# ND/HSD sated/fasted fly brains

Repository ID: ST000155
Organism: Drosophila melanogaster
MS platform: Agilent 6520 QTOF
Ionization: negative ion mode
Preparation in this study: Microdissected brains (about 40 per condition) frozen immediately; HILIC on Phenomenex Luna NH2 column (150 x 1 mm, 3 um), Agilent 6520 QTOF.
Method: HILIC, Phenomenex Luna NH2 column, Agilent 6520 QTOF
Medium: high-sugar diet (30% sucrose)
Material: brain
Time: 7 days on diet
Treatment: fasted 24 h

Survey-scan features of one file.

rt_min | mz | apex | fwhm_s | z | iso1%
2.73 | 564.343 | 9.9e3 | 6 | 1 | 40
2.75 | 192.066 | 2.6e3 | 9 | - | -
2.78 | 695.310 | 4.1e3 | 6 | 1 | 39
2.83 | 756.589 | 3.4e4 | 8 | 1 | 45
2.83 | 754.575 | 2.6e4 | 7 | 1 | 46
2.85 | 728.560 | 8.3e5 | 7 | 1 | 42
2.85 | 726.545 | 5.4e5 | 7 | 1 | 44
2.85 | 770.570 | 1.0e4 | 7 | 1 | 43
2.85 | 768.554 | 5.4e3 | 7 | 1 | 48
2.85 | 772.582 | 4.0e3 | 8 | 1 | 43
2.86 | 742.539 | 9.4e5 | 7 | 1 | 43
2.86 | 702.542 | 4.6e4 | 7 | 1 | 41
2.86 | 279.233 | 9.4e3 | 6 | - | -
2.86 | 724.526 | 5.7e3 | 7 | 1 | 48
2.86 | 277.217 | 3.8e3 | 7 | - | -
2.88 | 740.524 | 6.4e5 | 7 | 1 | 43
2.88 | 716.523 | 3.6e5 | 7 | 1 | 40
2.88 | 738.508 | 3.1e5 | 7 | 1 | 44
2.88 | 736.492 | 4.7e4 | 7 | 1 | 47
2.88 | 700.527 | 1.7e4 | 8 | 1 | 42
2.88 | 720.505 | 1.1e4 | 7 | 1 | 38
2.88 | 698.512 | 9.7e3 | 7 | 1 | 48
2.88 | 283.265 | 2.3e3 | 24 | 1 | 26
2.90 | 714.508 | 4.2e5 | 7 | 1 | 43
2.90 | 712.492 | 1.6e5 | 6 | 1 | 44
2.90 | 688.492 | 3.9e4 | 7 | 1 | 43
2.90 | 710.476 | 7.7e3 | 7 | 1 | 46
2.90 | 734.477 | 7.1e3 | 7 | 1 | 45
2.91 | 686.476 | 2.0e4 | 7 | 1 | 43
2.91 | 660.461 | 5.5e3 | 7 | 1 | 47
2.93 | 662.474 | 2.5e3 | 8 | 1 | 33
3.00 | 580.338 | 5.2e3 | 8 | 1 | 41
3.01 | 635.410 | 3.9e3 | 7 | 1 | 42
3.01 | 695.313 | 2.9e3 | 14 | - | -
3.03 | 281.266 | 2.9e3 | 17 | - | -
3.05 | 207.069 | 8.7e3 | 479 | - | -
3.06 | 154.946 | 1.0e4 | 109 | - | -
3.06 | 473.305 | 5.2e3 | 8 | 1 | 47
3.08 | 687.544 | 7.5e4 | 13 | 1 | 43
3.08 | 611.398 | 3.1e3 | 9 | 1 | 43
3.11 | 583.366 | 4.8e3 | 10 | 1 | 35
3.15 | 685.528 | 7.3e3 | 14 | 1 | 45
3.16 | 659.512 | 5.2e4 | 13 | 1 | 40
3.18 | 555.335 | 4.5e3 | 10 | 1 | 34
3.21 | 657.497 | 1.3e4 | 12 | 1 | 42
3.23 | 631.481 | 2.3e4 | 11 | 1 | 40
3.30 | 629.466 | 2.9e3 | 12 | 1 | 46
3.33 | 327.265 | 5.5e3 | 14 | 1 | 23
3.46 | 786.564 | 2.1e4 | 14 | 1 | 43
3.48 | 480.308 | 2.8e4 | 13 | 1 | 25
3.48 | 800.543 | 2.2e4 | 15 | 1 | 48
3.48 | 466.329 | 1.7e4 | 13 | 1 | 26
3.48 | 784.548 | 1.4e4 | 14 | 1 | 50
3.51 | 798.527 | 1.5e4 | 15 | 1 | 48
3.51 | 281.251 | 3.4e3 | 13 | 1 | 26
3.51 | 500.275 | 2.4e3 | 15 | - | -
3.53 | 478.293 | 7.0e4 | 14 | 1 | 26
3.53 | 774.527 | 1.0e4 | 15 | 1 | 47
3.55 | 796.512 | 8.2e3 | 14 | 1 | 49
3.58 | 773.518 | 5.9e3 | 14 | - | -
3.60 | 476.278 | 7.4e4 | 13 | 1 | 25
3.60 | 770.504 | 5.1e3 | 15 | - | -
3.60 | 279.232 | 3.6e3 | 13 | - | -
3.60 | 804.401 | 2.5e3 | 14 | 1 | 62
3.61 | 452.277 | 2.3e4 | 14 | 1 | 24
3.61 | 498.260 | 2.4e3 | 14 | 1 | 29
3.66 | 474.262 | 1.7e4 | 14 | 1 | 30
3.66 | 248.972 | 2.7e3 | 122 | - | -
3.68 | 450.262 | 4.2e4 | 14 | 1 | 24
3.70 | 349.241 | 2.5e3 | 11 | 1 | 30
3.70 | 253.218 | 2.3e3 | 16 | - | -
3.71 | 356.134 | 2.2e3 | 45 | - | -
3.75 | 732.587 | 2.2e3 | 16 | 1 | 45
3.75 | 653.300 | 2.2e3 | 19 | 1 | 40
3.80 | 421.226 | 2.6e4 | 15 | 1 | 24
3.80 | 704.558 | 2.5e3 | 21 | 1 | 49
3.81 | 479.481 | 2.3e3 | 21 | - | -
3.83 | 465.303 | 7.6e3 | 15 | - | -
3.83 | 466.314 | 3.1e3 | 10 | 1 | 33
3.85 | 321.210 | 8.9e3 | 15 | 1 | 21
3.85 | 659.247 | 3.0e3 | 14 | 1 | 43
3.86 | 451.451 | 6.5e3 | 18 | 1 | 33
3.88 | 485.283 | 3.7e5 | 16 | 1 | 30
3.88 | 775.542 | 2.2e3 | 21 | - | -
3.90 | 437.434 | 2.6e3 | 14 | - | -
3.91 | 337.205 | 9.1e3 | 15 | 1 | 17
3.91 | 381.233 | 6.0e3 | 18 | 1 | 22
3.93 | 425.257 | 3.7e3 | 20 | 1 | 29
3.93 | 307.194 | 3.4e3 | 16 | 1 | 18
3.95 | 773.531 | 1.3e4 | 21 | - | -
3.96 | 323.194 | 2.1e3 | 4 | - | -
3.98 | 423.420 | 1.2e4 | 18 | 1 | 31
4.00 | 771.517 | 3.0e4 | 17 | 1 | 47
4.00 | 767.487 | 3.8e3 | 17 | - | -
4.01 | 769.502 | 1.7e4 | 17 | 1 | 48
4.01 | 747.517 | 1.2e4 | 17 | 1 | 39
4.03 | 745.507 | 2.7e4 | 17 | 1 | 45
4.03 | 250.144 | 1.0e4 | 13 | 1 | 19
4.03 | 409.404 | 3.6e3 | 16 | 1 | 31
4.05 | 293.179 | 4.4e4 | 14 | 1 | 17
4.05 | 743.502 | 8.7e3 | 14 | - | -
4.08 | 465.435 | 2.1e3 | 16 | 1 | 43
4.10 | 353.201 | 1.1e4 | 15 | 1 | 21
4.10 | 744.518 | 3.9e3 | 15 | - | -
4.10 | 441.252 | 3.3e3 | 15 | - | -
4.11 | 309.174 | 1.5e4 | 16 | 1 | 17
4.11 | 719.489 | 5.6e3 | 16 | 1 | 47
4.11 | 323.191 | 3.1e3 | 13 | - | -
4.11 | 367.218 | 3.0e3 | 15 | 1 | 24
4.13 | 395.389 | 1.9e4 | 22 | 1 | 29
4.13 | 397.226 | 6.0e3 | 15 | 1 | 26
4.18 | 339.200 | 2.2e4 | 17 | 1 | 25
4.20 | 279.163 | 4.3e3 | 20 | - | -
4.23 | 393.373 | 6.3e3 | 19 | 1 | 36
4.23 | 381.374 | 5.5e3 | 17 | - | -
4.25 | 744.547 | 2.6e3 | 47 | - | -
4.26 | 265.147 | 8.5e4 | 16 | 1 | 15
4.28 | 439.113 | 3.2e3 | 16 | 1 | 29
4.31 | 367.358 | 4.6e4 | 18 | 1 | 28
4.31 | 743.538 | 4.0e3 | 42 | - | -
4.33 | 325.184 | 9.4e4 | 19 | 1 | 22
4.38 | 499.149 | 5.7e3 | 20 | 1 | 37
4.41 | 303.199 | 3.3e4 | 20 | 1 | 21
4.41 | 477.164 | 3.5e3 | 22 | 1 | 32
4.45 | 353.342 | 4.0e3 | 18 | 1 | 29
4.45 | 217.030 | 2.2e3 | 64 | - | -
4.46 | 183.011 | 3.8e3 | 30 | 1 | 18
4.50 | 311.168 | 9.1e4 | 19 | 1 | 20
4.50 | 339.326 | 3.6e4 | 18 | 1 | 24
4.50 | 485.133 | 7.2e3 | 17 | 1 | 30
4.63 | 277.168 | 4.5e3 | 25 | - | -
4.65 | 297.152 | 4.0e4 | 21 | 1 | 18
4.65 | 215.032 | 5.1e3 | 83 | - | -
4.68 | 471.118 | 3.7e3 | 20 | 1 | 37
4.68 | 451.132 | 2.2e3 | 27 | - | -
4.70 | 275.168 | 7.0e4 | 24 | 1 | 18
4.71 | 449.133 | 1.0e4 | 27 | - | -
4.78 | 311.294 | 1.6e4 | 23 | 1 | 23
4.80 | 450.135 | 2.8e3 | 28 | - | -
4.81 | 130.087 | 4.7e3 | 41 | - | -
4.81 | 232.923 | 2.4e3 | 52 | - | -
4.83 | 297.278 | 5.1e3 | 25 | 1 | 24
4.85 | 309.279 | 3.3e3 | 19 | - | -
5.03 | 283.264 | 5.5e5 | 22 | 1 | 20
5.03 | 379.251 | 1.5e4 | 24 | 1 | 29
5.03 | 365.264 | 2.5e3 | 22 | - | -
5.16 | 281.248 | 1.9e5 | 24 | 1 | 20
5.16 | 321.210 | 1.8e4 | 24 | 1 | 20
5.16 | 377.235 | 4.6e3 | 23 | 1 | 33
5.20 | 269.248 | 2.4e4 | 27 | 1 | 20
5.26 | 863.558 | 1.1e4 | 31 | 1 | 33
5.30 | 280.237 | 2.5e4 | 25 | - | -
5.35 | 861.547 | 6.5e4 | 33 | 1 | 41
5.35 | 881.515 | 3.0e3 | 35 | 1 | 53
5.36 | 279.233 | 1.3e5 | 25 | - | -
5.36 | 375.219 | 2.4e3 | 29 | - | -
5.38 | 267.233 | 5.7e3 | 26 | - | -
5.41 | 255.233 | 3.5e5 | 25 | 1 | 18
5.41 | 859.534 | 1.7e5 | 33 | 1 | 45
5.45 | 351.220 | 8.7e3 | 28 | 1 | 31
5.45 | 837.543 | 3.6e3 | 38 | - | -
5.46 | 857.519 | 1.4e5 | 35 | 1 | 47
5.48 | 879.500 | 2.7e3 | 37 | - | -
5.50 | 277.217 | 3.7e4 | 26 | 1 | 21
5.53 | 835.531 | 1.9e4 | 37 | 1 | 40
5.55 | 253.217 | 9.1e4 | 30 | 1 | 18
5.56 | 242.222 | 2.7e3 | 11 | - | -
5.58 | 855.503 | 4.1e4 | 35 | 1 | 49
5.58 | 349.205 | 2.2e3 | 32 | 1 | 28
5.61 | 833.518 | 4.5e4 | 36 | 1 | 47
5.63 | 854.490 | 3.7e3 | 31 | - | -
5.68 | 831.502 | 2.3e4 | 33 | 1 | 46
5.70 | 293.179 | 2.7e4 | 31 | 1 | 19
5.71 | 241.217 | 1.5e4 | 33 | - | -
5.73 | 807.501 | 1.2e4 | 34 | - | -
5.73 | 853.486 | 6.5e3 | 36 | - | -
5.73 | 809.514 | 2.7e3 | 36 | - | -
5.75 | 829.487 | 5.8e3 | 30 | - | -
5.83 | 805.486 | 6.1e3 | 34 | 1 | 49
5.83 | 808.505 | 5.5e3 | 35 | - | -
5.83 | 830.491 | 2.6e3 | 36 | - | -
5.96 | 227.202 | 7.6e5 | 35 | 1 | 15
5.98 | 323.189 | 2.1e4 | 34 | 1 | 21
6.00 | 309.204 | 3.4e3 | 39 | - | -
6.08 | 248.972 | 3.9e3 | 108 | - | -
6.08 | 325.184 | 3.3e3 | 44 | - | -
6.21 | 225.186 | 6.4e3 | 42 | - | -
6.21 | 179.055 | 4.9e3 | 54 | - | -
6.21 | 136.936 | 2.6e3 | 232 | - | -
6.23 | 213.185 | 3.2e3 | 41 | - | -
6.25 | 447.133 | 5.7e3 | 36 | - | -
6.51 | 203.082 | 3.7e3 | 33 | 1 | 18
6.73 | 114.056 | 1.4e4 | 52 | - | -
6.73 | 175.043 | 1.3e4 | 510 | - | -
6.76 | 164.071 | 2.8e3 | 28 | - | -
6.86 | 199.170 | 2.0e4 | 39 | 1 | 14
6.88 | 336.898 | 2.1e3 | 80 | - | -
6.90 | 377.085 | 7.8e3 | 102 | - | -
6.95 | 379.081 | 3.3e3 | 97 | - | -
7.03 | 401.130 | 3.7e3 | 101 | 1 | 22
7.05 | 341.108 | 8.1e3 | 115 | - | -
7.73 | 339.228 | 4.8e3 | 17 | 1 | 21
7.85 | 171.138 | 8.6e3 | 16 | 1 | 12
8.28 | 157.123 | 3.4e4 | 11 | 1 | 11
8.46 | 207.011 | 3.3e3 | 10 | - | -
8.50 | 208.934 | 2.5e3 | 125 | - | -
8.58 | 267.073 | 3.4e3 | 48 | - | -
8.64 | 143.107 | 1.1e4 | 11 | 1 | 9
8.69 | 336.898 | 2.1e3 | 107 | 1 | 37
8.79 | 232.923 | 3.3e3 | 201 | - | -
8.83 | 599.319 | 5.5e3 | 10 | 1 | 29
8.86 | 585.339 | 3.0e3 | 9 | 1 | 26
8.89 | 116.963 | 2.1e3 | 129 | - | -
8.93 | 597.303 | 1.3e4 | 16 | 1 | 30
9.01 | 129.092 | 3.1e3 | 14 | 1 | 11
9.06 | 816.573 | 1.0e4 | 11 | 1 | 45
9.09 | 814.559 | 2.0e4 | 10 | 1 | 48
9.11 | 595.288 | 2.5e4 | 13 | 1 | 31
9.11 | 812.545 | 1.1e4 | 11 | 1 | 55
9.14 | 772.548 | 3.9e3 | 12 | 1 | 48
9.14 | 770.533 | 2.3e3 | 12 | 1 | 58
9.16 | 571.288 | 2.7e3 | 11 | 1 | 31
9.16 | 248.972 | 2.6e3 | 57 | - | -
9.16 | 770.528 | 2.3e3 | 13 | 1 | 57
9.19 | 593.273 | 7.8e3 | 12 | 1 | 31
9.21 | 788.542 | 9.5e4 | 13 | 1 | 38
9.21 | 810.524 | 4.9e3 | 13 | 1 | 47
9.24 | 808.510 | 1.0e4 | 13 | 1 | 50
9.24 | 824.482 | 3.9e3 | 13 | 1 | 44
9.24 | 699.496 | 2.3e3 | 14 | 1 | 36
9.26 | 786.529 | 3.1e5 | 13 | 1 | 44
9.28 | 569.273 | 6.4e3 | 17 | 1 | 30
9.29 | 822.467 | 3.3e3 | 16 | 1 | 44
9.33 | 784.513 | 2.8e5 | 13 | 1 | 42
9.33 | 806.494 | 8.3e3 | 14 | 1 | 46
9.38 | 820.451 | 2.9e3 | 22 | - | -
9.38 | 772.517 | 2.1e3 | 14 | 1 | 66
9.39 | 182.012 | 1.2e4 | 27 | 1 | 7
9.39 | 804.478 | 7.8e3 | 18 | 1 | 50
9.41 | 782.497 | 3.0e5 | 13 | 1 | 42
9.43 | 760.512 | 3.5e4 | 14 | 1 | 42
9.44 | 180.066 | 7.6e3 | 23 | 1 | 12
9.44 | 695.464 | 2.1e3 | 14 | 1 | 40
9.46 | 780.482 | 3.2e5 | 14 | 1 | 45
9.48 | 802.463 | 1.0e4 | 17 | 1 | 43
9.49 | 758.497 | 5.8e4 | 13 | 1 | 42
9.49 | 818.436 | 4.2e3 | 16 | 1 | 50
9.51 | 693.449 | 2.4e3 | 15 | - | -
9.53 | 778.467 | 1.5e5 | 12 | 1 | 46
9.53 | 816.424 | 2.5e3 | 13 | - | -
9.54 | 756.481 | 5.5e4 | 13 | 1 | 42
9.54 | 800.449 | 6.0e3 | 14 | 1 | 48
9.58 | 801.451 | 2.8e3 | 16 | - | -
9.59 | 754.465 | 2.1e4 | 11 | 1 | 45
9.59 | 734.495 | 3.2e3 | 13 | 1 | 46
9.61 | 732.481 | 7.1e3 | 11 | 1 | 43
9.68 | 730.465 | 4.6e3 | 11 | 1 | 41
9.73 | 728.451 | 2.3e3 | 11 | 1 | 53
9.76 | 247.043 | 2.4e3 | 20 | - | -
9.86 | 208.934 | 2.7e3 | 31 | - | -
9.88 | 210.923 | 2.2e3 | 25 | - | -
9.96 | 242.176 | 3.0e3 | 19 | - | -
10.13 | 271.003 | 1.0e4 | 18 | - | -
10.13 | 286.976 | 2.8e3 | 21 | - | -
10.16 | 249.023 | 3.4e3 | 19 | - | -
10.21 | 124.007 | 1.2e5 | 21 | 1 | 4
10.46 | 876.951 | 2.5e3 | 20 | - | -
10.68 | 247.042 | 2.2e3 | 45 | - | -
10.69 | 127.051 | 2.3e3 | 18 | - | -
10.74 | 145.061 | 2.0e4 | 21 | 1 | 9
10.74 | 172.957 | 1.7e4 | 111 | - | -
10.76 | 167.043 | 4.9e3 | 22 | - | -
10.76 | 248.972 | 3.3e3 | 120 | - | -
10.99 | 136.936 | 2.7e3 | 75 | - | -
11.06 | 232.923 | 7.3e3 | 79 | - | -
11.24 | 194.939 | 2.3e3 | 74 | - | -
11.31 | 665.214 | 2.1e3 | 24 | 1 | 32
11.36 | 116.962 | 3.4e3 | 64 | - | -
11.39 | 176.044 | 2.5e3 | 19 | - | -
11.41 | 176.983 | 4.7e3 | 24 | - | -
11.43 | 188.938 | 2.4e3 | 13 | - | -
11.46 | 154.062 | 1.1e4 | 24 | 1 | 11
11.49 | 214.047 | 4.2e3 | 16 | - | -
11.54 | 286.911 | 3.5e3 | 12 | - | -
11.56 | 152.937 | 2.6e3 | 29 | - | -
11.61 | 256.851 | 2.2e3 | 23 | - | -
11.66 | 722.474 | 3.5e3 | 9 | 2 | 78
11.69 | 247.042 | 2.8e3 | 77 | - | -
11.73 | 164.038 | 3.5e3 | 16 | - | -
11.74 | 522.283 | 4.5e3 | 12 | 1 | 30
11.76 | 723.480 | 6.4e3 | 17 | 2 | 81
11.79 | 710.471 | 3.8e3 | 23 | 2 | 76
11.84 | 260.918 | 2.2e3 | 22 | - | -
11.86 | 150.886 | 5.7e3 | 25 | - | -
11.86 | 257.924 | 3.5e3 | 19 | - | -
11.86 | 259.920 | 2.9e3 | 21 | - | -
11.86 | 314.903 | 2.1e3 | 26 | - | -
11.88 | 332.915 | 3.5e3 | 21 | 1 | 23
11.88 | 208.844 | 2.9e3 | 22 | - | -
11.88 | 276.931 | 2.4e3 | 22 | - | -
11.88 | 329.922 | 2.1e3 | 16 | - | -
11.89 | 330.918 | 8.0e3 | 23 | - | -
11.89 | 94.925 | 6.6e3 | 28 | - | -
11.89 | 152.883 | 6.1e3 | 24 | - | -
11.91 | 258.920 | 1.5e4 | 24 | - | -
11.91 | 502.631 | 6.2e3 | 22 | - | -
11.91 | 312.907 | 4.2e3 | 24 | - | -
11.91 | 330.753 | 2.2e3 | 24 | - | -
11.93 | 92.928 | 9.6e3 | 27 | - | -
11.93 | 442.675 | 5.6e3 | 22 | - | -
11.93 | 272.794 | 4.7e3 | 22 | - | -
11.93 | 520.267 | 4.3e3 | 12 | 1 | 29
11.93 | 506.626 | 2.5e3 | 24 | - | -
11.94 | 446.669 | 4.4e3 | 22 | - | -
11.96 | 440.678 | 2.4e3 | 23 | - | -
11.98 | 326.759 | 6.5e3 | 22 | - | -
11.98 | 328.756 | 5.2e3 | 22 | - | -
11.98 | 208.934 | 2.4e3 | 37 | - | -
11.98 | 792.425 | 2.3e3 | 19 | - | -
11.99 | 955.972 | 1.5e4 | 32 | 1 | 26
11.99 | 266.803 | 1.3e4 | 22 | - | -
11.99 | 504.629 | 5.2e3 | 22 | - | -
11.99 | 500.634 | 4.9e3 | 23 | - | -
11.99 | 1033.988 | 4.9e3 | 26 | - | -
11.99 | 558.592 | 4.3e3 | 19 | - | -
11.99 | 210.841 | 4.2e3 | 22 | - | -
11.99 | 324.762 | 3.6e3 | 22 | - | -
11.99 | 564.584 | 3.0e3 | 21 | - | -
11.99 | 796.419 | 2.7e3 | 19 | - | -
12.01 | 268.800 | 2.1e4 | 23 | - | -
12.01 | 270.797 | 1.4e4 | 22 | - | -
12.01 | 444.673 | 7.1e3 | 21 | - | -
12.01 | 560.589 | 6.0e3 | 22 | - | -
12.01 | 562.587 | 5.6e3 | 19 | - | -
12.01 | 384.717 | 3.4e3 | 22 | - | -
12.01 | 620.546 | 3.1e3 | 20 | - | -
12.01 | 386.714 | 3.1e3 | 23 | - | -
12.01 | 794.422 | 3.0e3 | 20 | - | -
12.01 | 618.548 | 2.7e3 | 21 | - | -
12.03 | 331.919 | 2.2e3 | 20 | - | -
12.03 | 212.838 | 2.1e3 | 24 | - | -
12.06 | 187.041 | 3.1e3 | 6 | - | -
12.08 | 518.252 | 2.5e3 | 14 | 1 | 25
12.08 | 250.834 | 2.1e3 | 7 | - | -
12.09 | 258.847 | 3.3e3 | 10 | - | -
12.09 | 256.851 | 3.1e3 | 8 | - | -
12.09 | 316.807 | 2.6e3 | 7 | - | -
12.09 | 198.891 | 2.4e3 | 9 | - | -
12.09 | 314.809 | 2.1e3 | 5 | - | -
12.11 | 152.938 | 3.4e3 | 36 | - | -
12.11 | 171.027 | 2.2e3 | 11 | - | -
12.14 | 304.857 | 2.1e3 | 30 | - | -
12.18 | 320.970 | 2.5e3 | 31 | - | -
12.19 | 305.022 | 8.1e3 | 41 | - | -
12.19 | 362.976 | 2.4e3 | 41 | - | -
12.19 | 262.932 | 2.2e3 | 23 | - | -
12.21 | 387.024 | 5.3e3 | 38 | - | -
12.21 | 386.941 | 3.3e3 | 31 | - | -
12.23 | 116.971 | 8.2e3 | 48 | - | -
12.23 | 304.938 | 3.9e3 | 32 | - | -
12.24 | 345.014 | 5.9e3 | 46 | - | -
12.26 | 118.969 | 3.2e3 | 31 | - | -
12.28 | 141.016 | 8.3e4 | 57 | 1 | 5
12.29 | 223.019 | 5.8e3 | 48 | - | -
12.29 | 181.009 | 3.4e3 | 61 | - | -
12.29 | 427.016 | 2.7e3 | 40 | - | -
12.29 | 344.933 | 2.5e3 | 16 | - | -
12.33 | 246.897 | 2.6e3 | 64 | - | -
12.34 | 410.986 | 5.8e3 | 46 | - | -
12.36 | 492.988 | 3.0e3 | 39 | - | -
12.38 | 328.983 | 8.7e3 | 52 | - | -
12.41 | 59.015 | 1.7e4 | 65 | - | -
12.41 | 344.937 | 2.2e3 | 14 | - | -
12.43 | 222.935 | 3.3e3 | 37 | - | -
12.43 | 352.861 | 2.8e3 | 54 | - | -
12.44 | 450.977 | 2.5e3 | 41 | - | -
12.49 | 218.102 | 2.6e3 | 16 | 1 | 13
12.49 | 280.972 | 2.4e3 | 29 | - | -
12.51 | 434.947 | 2.4e3 | 42 | - | -
12.53 | 286.897 | 2.2e3 | 7 | - | -
12.54 | 280.969 | 2.2e3 | 40 | - | -
12.56 | 232.922 | 2.3e3 | 8 | - | -
12.59 | 263.011 | 2.9e3 | 50 | - | -
12.61 | 368.975 | 4.9e3 | 47 | - | -
12.61 | 276.942 | 2.2e3 | 91 | - | -
12.61 | 358.944 | 2.2e3 | 35 | - | -
12.63 | 128.035 | 2.6e3 | 15 | - | -
12.64 | 352.943 | 3.4e3 | 52 | - | -
12.66 | 246.980 | 1.0e4 | 60 | - | -
12.66 | 286.972 | 5.1e3 | 55 | - | -
12.68 | 228.931 | 2.9e3 | 68 | - | -
12.69 | 176.983 | 1.3e4 | 102 | - | -
12.69 | 254.960 | 2.2e3 | 36 | 1 | 29
12.71 | 270.940 | 3.3e3 | 59 | - | -
12.76 | 334.895 | 2.5e3 | 54 | - | -
12.94 | 204.969 | 3.7e3 | 65 | - | -
12.96 | 198.965 | 3.5e3 | 95 | - | -
12.99 | 188.939 | 8.2e3 | 80 | - | -
12.99 | 294.903 | 4.1e3 | 63 | - | -
13.23 | 156.953 | 2.4e3 | 39 | - | -
